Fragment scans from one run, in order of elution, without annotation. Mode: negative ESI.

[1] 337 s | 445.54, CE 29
{428.48/5,427.44/15,416.40/12,415.45/42,332.27/5,331.29/19,314.29/23,313.24/100,295.29/6,190.99/12}

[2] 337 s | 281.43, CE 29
{281.24/93,265.34/3,264.33/20,263.29/100,262.39/8,247.90/4,237.18/8,224.45/5,191.24/10,148.80/7}

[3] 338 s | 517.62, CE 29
{517.35/4,501.46/3,488.35/2,487.42/4,428.31/31,427.37/100,386.53/19,385.38/65,341.43/4}

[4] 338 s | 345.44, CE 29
{332.35/7,331.31/28,314.33/21,313.34/100}

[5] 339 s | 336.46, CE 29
{320.46/28,319.39/100,318.42/72,317.42/69,315.46/76,310.14/22,309.34/52,304.20/14,293.37/56,291.09/20}

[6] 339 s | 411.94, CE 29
{396.76/33,395.31/34,394.30/27,393.34/100,385.42/53,368.34/24,367.33/67,365.47/62,349.31/29,172.89/29}

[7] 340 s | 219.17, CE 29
{219.09/100,189.98/4,189.12/3,176.01/2,161.92/5,147.92/18,147.00/10,134.98/3,133.94/13,132.95/32}

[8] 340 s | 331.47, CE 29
{331.31/26,314.28/23,313.31/100}

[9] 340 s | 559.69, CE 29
{428.39/33,427.44/100}

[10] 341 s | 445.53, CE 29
{428.44/6,427.45/13,416.41/12,415.38/39,332.31/4,331.26/20,314.29/20,313.27/100,295.25/5,191.04/12}

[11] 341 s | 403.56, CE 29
{388.40/29,387.40/100,332.36/4,331.39/16,314.34/18,313.36/77,149.00/11}

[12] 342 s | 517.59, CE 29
{517.45/4,501.57/2,488.60/3,487.47/4,428.45/35,427.33/100,386.40/20,385.39/80,341.46/4}

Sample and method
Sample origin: Nicotiana tabacum
Preparation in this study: Lyophilized leaf (6 mg) extracted in methanol with recovery standards on a MicroLab STAR system; split for LC and GC. LC-MS on Thermo LTQ in positive and negative ion modes.
Material: leaf
Method: LC-MS negative ion mode, Thermo LTQ
Strain: White Burley
Title: M-CMV infected Nicotiana tabacum
Repository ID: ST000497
